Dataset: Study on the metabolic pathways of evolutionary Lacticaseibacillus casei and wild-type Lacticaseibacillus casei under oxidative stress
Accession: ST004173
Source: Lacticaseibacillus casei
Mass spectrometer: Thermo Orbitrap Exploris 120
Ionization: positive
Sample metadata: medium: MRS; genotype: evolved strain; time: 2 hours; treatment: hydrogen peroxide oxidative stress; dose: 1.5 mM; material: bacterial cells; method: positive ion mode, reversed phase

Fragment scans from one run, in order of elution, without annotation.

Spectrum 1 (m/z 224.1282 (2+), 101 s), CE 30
224.128	100.00
200.972	3.99
182.962	1.42
170.060	1.44
165.055	32.84
156.983	2.01
155.975	1.43
147.112	1.53
137.964	1.04
134.061	1.63
129.102	3.45
121.065	8.29
93.070	6.97
86.096	6.61
84.081	3.59
84.044	1.13
79.054	1.81
70.065	1.25
70.029	1.16
69.070	1.12
60.081	4.10
60.044	1.16
58.065	6.04

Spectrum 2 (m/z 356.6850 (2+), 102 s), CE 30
597.335	15.31
527.302	16.75
526.299	73.24
469.276	20.96
372.224	15.01
333.021	6.43
301.187	30.98
260.125	8.20
244.165	24.58
235.142	18.91
229.155	5.43
226.154	7.15
226.119	5.12
187.107	10.09
187.072	26.07
160.080	6.15
159.076	100.00
155.081	11.25
147.113	7.32
142.050	11.17
141.066	6.82
129.102	16.88
129.066	4.61
127.087	14.17
110.071	9.41
86.096	8.03
86.060	5.59
84.081	12.77

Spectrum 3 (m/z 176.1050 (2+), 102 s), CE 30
294.180	5.33
277.154	4.41
169.097	3.19
166.086	10.46
158.961	3.05
149.023	6.07
147.113	3.81
131.049	3.02
130.106	6.76
130.065	3.85
129.102	98.93
121.084	5.13
120.081	100.00
114.972	9.83
110.071	3.41
101.107	5.07
86.096	3.57
85.084	3.05
84.081	69.29
76.039	8.71

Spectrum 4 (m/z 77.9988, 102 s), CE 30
77.999	100.00
48.884	53.32
48.163	55.86
45.202	53.12
44.200	54.05
42.034	54.54

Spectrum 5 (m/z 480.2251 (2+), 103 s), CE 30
716.353	8.87
659.338	10.74
589.302	26.93
588.299	100.00
570.288	28.32
475.252	15.95
471.221	16.03
418.230	17.97
414.199	28.03
344.157	9.26
326.146	7.85
301.114	9.45
299.171	86.96
295.155	9.94
294.653	44.19
244.093	24.16
216.097	12.92
199.071	23.32
186.123	19.02
173.056	66.89
171.076	8.95
155.081	10.16
145.061	29.49
129.102	66.26
129.066	46.78
127.050	15.01
118.086	10.38
101.071	72.41

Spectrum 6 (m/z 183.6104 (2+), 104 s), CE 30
253.130	18.01
236.122	5.43
235.119	52.34
166.061	5.82
159.970	3.11
156.077	11.72
141.959	25.81
138.066	8.28
116.071	23.82
113.964	12.12
110.071	53.47
97.969	27.25
87.100	4.73
86.096	100.00
70.065	16.50
69.070	14.53

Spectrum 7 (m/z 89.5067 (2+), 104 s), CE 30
131.974	8.36
113.964	57.08
98.512	3.88
89.507	5.76
87.505	3.63
87.004	75.39
82.997	12.68
78.500	4.53
77.999	100.00
68.993	12.08
44.049	12.45
42.034	17.76

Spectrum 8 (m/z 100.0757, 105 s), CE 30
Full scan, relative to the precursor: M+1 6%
100.076	100.00
100.040	0.78

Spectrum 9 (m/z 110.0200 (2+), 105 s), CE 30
131.974	8.60
113.964	34.64
99.512	3.08
98.512	25.34
90.008	3.08
89.507	40.92
88.004	4.22
87.505	4.11
87.004	76.86
82.997	3.23
78.500	5.42
77.999	100.00
68.993	8.02

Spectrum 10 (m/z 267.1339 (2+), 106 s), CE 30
267.135	3.81
120.081	100.00
86.096	4.59

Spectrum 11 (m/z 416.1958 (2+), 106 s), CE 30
588.298	26.76
570.289	8.71
559.292	6.43
475.250	10.06
471.221	7.75
431.233	7.48
418.229	6.41
414.197	15.77
332.133	5.19
299.171	32.54
295.154	11.60
294.653	39.43
271.651	6.99
260.124	14.77
244.130	7.42
244.093	9.33
216.098	9.93
199.071	18.75
198.088	6.04
187.108	8.17
186.124	21.67
173.056	100.00
171.077	7.93
157.097	5.38
145.061	27.93
129.102	53.76
127.051	7.52
118.086	6.20

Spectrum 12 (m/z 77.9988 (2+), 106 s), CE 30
133.706	39.94
113.964	86.18
87.004	100.00
45.378	38.89
41.829	45.80

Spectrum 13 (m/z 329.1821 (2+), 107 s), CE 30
312.160	3.02
272.161	7.59
254.150	11.98
226.155	13.53
216.098	17.79
197.127	3.85
175.120	3.35
173.092	3.52
169.134	3.27
155.081	100.00
143.118	5.07
129.102	3.68
127.087	51.71
86.096	10.65
72.081	20.69
70.065	18.93

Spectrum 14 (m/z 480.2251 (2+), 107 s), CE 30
716.356	8.23
659.342	8.48
589.301	23.16
588.298	100.00
570.290	18.41
475.252	14.47
471.218	11.98
418.228	17.42
414.199	20.02
326.145	7.23
301.114	8.36
300.175	8.39
299.171	74.41
295.154	8.63
294.653	46.78
244.093	22.86
216.098	10.86
199.071	21.04
186.124	21.81
173.055	56.74
171.076	8.25
155.081	9.30
145.061	28.96
129.102	54.15
129.066	40.11
127.050	12.92
118.087	8.48
101.071	62.06

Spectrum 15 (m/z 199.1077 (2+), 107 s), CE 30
199.108	100.00
181.097	63.96
171.114	3.93
163.087	18.43
158.961	7.80
153.102	60.45
137.072	2.76
135.945	2.51
135.091	3.91
125.071	29.98
121.076	6.79
114.971	12.26
110.071	2.34
100.075	3.33
86.096	7.59
86.060	2.03
84.044	2.77
74.096	10.60
72.081	25.07
70.065	20.97
69.070	4.52

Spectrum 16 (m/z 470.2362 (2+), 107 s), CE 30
794.389	5.80
793.395	18.49
766.405	11.10
765.396	33.03
651.324	5.70
626.308	25.51
625.305	100.00
597.306	14.81
485.235	14.47
455.236	27.37
427.241	23.91
397.200	7.52
383.205	6.35
362.184	8.77
361.683	31.08
347.684	10.02
339.166	6.94
315.165	12.89
313.155	15.55
226.119	5.82
214.130	9.66
197.103	13.02
171.076	13.43
169.097	9.97
147.076	39.65
141.102	5.13
129.102	5.78
115.087	6.18

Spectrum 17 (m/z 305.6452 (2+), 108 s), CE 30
422.204	13.39
394.208	4.43
326.151	5.76
325.151	34.30
297.155	5.82
286.139	11.90
268.130	11.00
244.138	4.03
212.102	4.05
189.087	47.39
173.129	18.37
171.077	14.53
167.081	5.82
159.113	4.20
155.081	26.68
143.081	3.79
136.076	4.69
129.102	11.86
127.087	36.84
120.081	5.10
116.071	6.48
110.071	7.40
86.097	11.53
86.060	75.20
84.081	6.97
84.044	5.81
72.081	10.33
70.065	100.00

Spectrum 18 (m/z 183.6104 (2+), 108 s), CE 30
253.129	18.68
236.122	4.93
235.119	47.51
166.062	4.68
156.077	9.70
141.958	18.12
138.066	8.23
116.071	23.57
113.964	8.41
110.071	53.27
97.969	20.57
87.100	4.77
86.096	100.00
70.065	18.62
69.070	12.18

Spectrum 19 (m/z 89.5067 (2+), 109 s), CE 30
131.974	7.93
113.964	55.62
98.512	3.71
89.507	7.27
87.506	4.11
87.004	74.22
82.996	13.22
78.500	6.36
77.999	100.00
68.993	11.77
44.049	10.61
42.034	20.21

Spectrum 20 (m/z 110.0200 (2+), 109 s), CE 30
131.974	8.78
113.964	34.86
98.512	24.01
90.008	3.20
89.507	41.85
88.004	4.22
87.505	4.42
87.004	76.27
82.997	3.38
78.500	4.65
77.999	100.00
68.993	7.84

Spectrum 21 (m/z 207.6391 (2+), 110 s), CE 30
301.187	21.36
244.165	10.82
226.155	3.78
183.923	3.62
155.081	15.60
147.113	8.72
146.060	5.54
143.118	3.60
136.075	3.44
130.086	4.66
129.102	16.87
127.086	23.94
115.087	3.28
110.072	5.17
87.100	4.15
86.096	100.00
84.081	7.88
70.065	24.43
69.070	7.84

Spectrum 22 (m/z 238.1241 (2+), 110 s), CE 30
344.166	6.78
290.163	4.51
289.162	51.17
272.134	13.48
230.114	4.29
229.611	5.96
220.097	6.20
171.064	9.12
170.060	100.00
169.109	3.51
163.584	7.70
159.092	14.73
157.109	3.47
133.084	3.23
133.061	3.01
132.081	31.30
130.065	6.41
129.102	7.37
115.087	3.88
112.087	6.70
98.060	5.96
86.096	11.35
84.081	5.09
76.039	5.06
74.060	3.85
72.081	3.45
70.065	11.22
60.056	4.47

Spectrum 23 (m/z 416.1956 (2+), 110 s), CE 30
589.303	7.81
588.298	28.78
570.286	9.68
489.232	6.36
475.252	10.77
471.223	8.81
418.229	7.97
414.199	16.61
317.182	6.02
300.175	4.78
299.171	33.23
295.154	10.45
294.653	47.49
285.648	5.02
271.650	5.20
245.119	4.95
244.093	5.92
216.098	10.40
199.071	20.87
198.088	5.40
186.124	16.32
174.059	5.15
173.055	100.00
171.076	7.61
145.061	25.34
129.102	50.68
127.050	6.80
118.086	6.02

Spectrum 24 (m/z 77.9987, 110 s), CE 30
63.893	68.80
62.922	100.00
53.672	68.46

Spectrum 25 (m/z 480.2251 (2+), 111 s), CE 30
716.354	7.78
659.336	8.90
589.302	24.10
588.298	100.00
570.288	25.42
475.254	11.95
471.218	13.95
418.228	16.39
414.198	26.15
326.145	8.92
299.171	76.07
295.154	8.97
294.653	43.99
269.125	7.48
244.093	24.27
216.097	13.00
199.071	20.46
198.087	9.75
186.123	22.89
173.055	54.59
171.076	9.39
155.082	12.72
145.061	31.57
129.102	65.04
129.066	45.90
127.050	11.89
118.086	7.71
101.071	71.34

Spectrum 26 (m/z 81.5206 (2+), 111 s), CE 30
88.023	12.89
81.521	7.10
79.018	91.16
73.516	7.45
70.013	100.00
67.510	49.37
62.990	6.01
61.007	30.49
58.505	65.23
56.965	33.81
53.039	14.48
49.499	26.05
42.299	7.21
42.034	16.37

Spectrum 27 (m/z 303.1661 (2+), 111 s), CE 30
269.112	9.92
228.134	8.36
227.103	5.29
217.082	5.39
200.139	100.00
199.107	8.53
190.872	4.72
189.123	4.94
183.112	17.46
175.106	8.54
171.113	6.54
166.086	4.89
155.118	12.06
143.118	30.03
141.103	6.65
133.061	6.82
129.102	16.53
120.065	12.76
110.071	23.22
102.055	10.30
101.071	4.43
88.039	7.93
87.055	4.79
86.096	51.42
84.081	29.03
74.060	14.04
72.081	7.16
70.065	9.19

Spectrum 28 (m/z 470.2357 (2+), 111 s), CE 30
794.390	5.94
793.393	17.75
766.400	9.56
765.399	35.18
626.307	23.80
625.305	100.00
597.309	18.25
485.236	10.19
481.250	6.35
456.240	6.54
455.237	30.30
427.241	23.43
397.201	11.18
383.205	5.52
362.184	9.27
361.683	28.25
347.685	9.94
339.166	10.35
315.166	13.68
313.657	5.25
313.156	14.22
226.119	6.51
214.130	9.16
197.103	12.62
171.076	11.51
169.097	11.33
147.076	39.55
141.102	7.40

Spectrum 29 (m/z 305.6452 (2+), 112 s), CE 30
423.206	3.02
422.200	8.50
394.209	3.03
326.152	3.97
325.151	36.30
297.154	5.31
286.140	9.16
277.185	4.18
268.130	8.77
253.882	3.79
244.140	4.72
235.870	6.83
227.114	5.69
190.089	3.22
189.087	44.17
173.129	16.39
171.076	11.98
155.082	23.45
136.076	3.18
129.102	4.17
127.086	34.03
110.072	4.61
86.096	12.83
86.060	76.51
84.081	4.89
72.081	7.06
70.065	100.00
68.050	3.92

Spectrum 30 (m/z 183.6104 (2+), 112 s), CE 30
253.129	18.47
236.122	5.09
235.119	49.95
166.061	5.60
156.077	9.43
141.959	13.90
138.066	6.00
116.071	20.63
113.964	5.38
110.071	54.15
97.969	16.21
87.100	4.42
86.096	100.00
70.065	17.94
69.070	13.76

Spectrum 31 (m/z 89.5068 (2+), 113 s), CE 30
131.974	6.15
113.964	52.83
98.512	3.86
89.507	5.67
87.004	70.95
82.997	14.86
78.500	3.67
77.999	100.00
68.993	11.53
44.049	10.33
42.034	17.80

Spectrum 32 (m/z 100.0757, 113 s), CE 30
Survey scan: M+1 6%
100.076	100.00
88.004	0.73

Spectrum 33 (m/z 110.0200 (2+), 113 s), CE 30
131.974	8.84
113.964	34.20
98.512	24.33
89.507	39.97
88.004	3.70
87.505	4.62
87.004	80.03
78.500	5.27
77.999	100.00
68.993	8.13

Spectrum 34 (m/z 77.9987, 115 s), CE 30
77.999	100.00
72.937	42.65
54.787	17.90
54.726	20.84
47.413	22.35
42.034	48.54

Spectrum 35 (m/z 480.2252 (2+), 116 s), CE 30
589.303	26.93
588.299	100.00
570.288	28.74
475.252	9.91
471.219	10.92
418.228	18.01
414.197	33.45
326.146	9.78
301.113	14.07
299.171	76.76
295.153	8.63
294.653	34.81
270.109	12.55
244.093	24.79
216.097	8.87
199.071	14.34
190.083	8.28
186.124	23.80
185.091	9.44
173.055	45.68
171.076	17.30
155.082	15.28
145.061	15.54
143.082	8.63
129.102	69.97
129.066	55.86
127.086	9.86
101.071	60.84

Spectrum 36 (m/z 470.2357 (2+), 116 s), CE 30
850.419	5.96
794.398	5.92
793.393	14.65
766.400	10.62
765.400	34.57
626.308	24.69
625.305	100.00
597.310	12.68
485.236	13.37
481.250	5.11
455.236	28.49
427.241	25.07
397.200	9.11
383.203	5.92
362.185	7.14
361.683	28.10
347.686	10.70
339.164	6.97
315.167	12.72
313.156	16.32
285.153	5.33
214.130	6.73
197.103	12.42
171.077	12.21
169.097	11.94
147.076	40.14
141.102	8.93
115.087	5.36

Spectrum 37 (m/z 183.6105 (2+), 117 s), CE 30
253.129	18.43
236.122	4.84
235.119	50.73
166.061	5.61
159.969	10.77
156.077	8.33
142.960	5.26
141.958	77.34
138.066	9.69
116.070	22.06
113.964	45.48
110.071	54.98
97.969	81.69
87.100	4.51
86.096	100.00
70.065	20.78
69.070	12.76

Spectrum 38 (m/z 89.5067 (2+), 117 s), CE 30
131.974	6.78
113.964	56.25
98.512	3.33
89.507	7.01
87.505	3.37
87.004	68.85
82.997	14.14
78.500	4.75
77.999	100.00
68.993	12.02
44.049	9.82
42.034	17.77

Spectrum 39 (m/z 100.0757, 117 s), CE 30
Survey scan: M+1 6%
100.076	100.00
100.039	0.69

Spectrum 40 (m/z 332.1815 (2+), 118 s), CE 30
261.144	3.90
219.097	5.87
185.128	22.08
157.133	100.00
148.060	23.63
130.050	3.79
86.096	40.50
70.065	7.16

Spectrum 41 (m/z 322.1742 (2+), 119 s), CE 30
528.313	24.50
471.293	10.89
401.233	9.09
373.227	7.18
372.229	56.59
301.187	36.11
270.660	10.56
244.165	35.82
235.124	8.53
226.155	7.90
226.119	24.49
186.124	9.16
173.129	8.47
173.056	12.65
155.082	10.28
147.112	7.72
145.061	18.84
130.086	10.92
129.102	40.67
127.087	11.57
127.050	7.93
86.096	16.71
84.081	25.81
76.039	9.19
74.024	9.44
72.081	95.95
70.065	100.00
70.029	36.21

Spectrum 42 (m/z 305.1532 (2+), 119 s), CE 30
460.191	13.22
407.204	19.96
379.208	13.39
325.151	6.31
305.155	7.53
269.160	6.93
261.076	5.31
253.879	6.45
252.070	6.79
244.140	30.83
231.124	29.47
227.115	20.81
225.608	11.55
203.102	10.41
195.040	8.85
189.087	8.41
155.081	5.66
136.076	10.80
132.102	9.67
129.102	14.69
127.086	5.70
120.080	11.30
110.071	36.06
86.096	72.56
86.060	16.48
84.081	12.56
84.044	6.26
70.065	100.00

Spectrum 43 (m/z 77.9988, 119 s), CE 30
48.343	100.00
41.027	98.54

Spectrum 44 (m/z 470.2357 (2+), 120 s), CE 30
794.401	5.88
793.397	16.64
766.409	12.21
765.398	32.69
626.309	24.50
625.305	100.00
597.314	16.48
485.238	9.99
456.238	6.06
455.236	25.42
427.242	26.42
397.201	9.52
383.203	6.06
362.185	10.42
361.683	27.86
347.685	7.79
339.166	7.31
315.167	11.79
313.156	15.41
312.167	5.57
242.114	5.62
214.129	7.92
197.104	10.86
171.076	14.09
169.096	11.63
147.076	41.33
141.102	5.44
126.055	5.76

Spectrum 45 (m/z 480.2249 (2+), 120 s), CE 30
659.335	10.03
589.302	26.86
588.298	100.00
570.289	17.43
489.228	8.36
480.223	8.14
475.253	11.96
471.219	9.88
418.228	14.81
414.201	22.46
396.186	14.36
326.146	8.45
299.171	54.64
294.653	30.76
244.093	22.28
216.098	8.64
199.071	15.37
190.082	9.68
186.124	18.88
173.055	39.97
171.077	11.10
155.082	11.14
145.061	15.45
129.102	53.17
129.066	48.88
127.050	8.97
118.086	8.07
101.071	63.72

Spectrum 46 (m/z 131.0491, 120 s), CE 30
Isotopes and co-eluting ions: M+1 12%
131.049	7.12
103.054	100.00
86.096	13.85

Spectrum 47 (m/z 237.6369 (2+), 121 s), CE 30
360.198	22.64
353.226	3.54
343.171	12.05
342.188	21.47
315.177	29.91
232.140	5.14
214.130	35.38
198.107	4.77
197.128	13.17
197.103	54.10
176.016	5.69
175.008	8.46
157.108	4.02
147.113	6.40
146.060	7.05
138.066	3.56
132.102	13.07
130.086	4.12
129.102	8.17
129.066	6.15
112.087	4.14
102.055	19.70
86.096	100.00
84.081	7.03
84.044	14.36
72.081	5.71
70.065	4.63
69.070	55.91

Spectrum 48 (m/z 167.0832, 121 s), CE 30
132.052	4.30
121.084	100.00
120.081	26.00

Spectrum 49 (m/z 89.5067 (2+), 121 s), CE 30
131.974	8.11
113.964	42.07
98.512	3.15
89.507	5.71
87.506	3.39
87.004	77.54
82.997	5.47
78.500	3.97
77.999	100.00
68.993	5.61
44.049	13.87
42.034	13.37

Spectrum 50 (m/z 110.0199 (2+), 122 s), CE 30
131.974	9.09
113.964	29.10
99.512	3.01
98.512	25.49
90.008	3.14
89.507	38.09
88.004	4.74
87.505	5.76
87.004	95.70
78.500	4.98
77.999	100.00
68.993	5.75

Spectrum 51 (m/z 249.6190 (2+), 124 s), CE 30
367.138	9.19
349.126	11.71
332.100	3.24
329.194	14.84
310.115	5.42
292.104	3.37
263.150	16.60
226.615	3.83
222.044	6.29
195.087	35.74
194.105	4.38
189.592	6.65
178.061	12.63
175.119	6.37
170.074	3.49
167.092	11.63
166.061	3.33
145.061	11.52
143.118	14.45
132.102	8.58
120.081	4.26
110.072	14.28
87.100	5.65
86.096	100.00
75.055	5.97
72.081	17.32
70.065	8.48
70.029	12.70
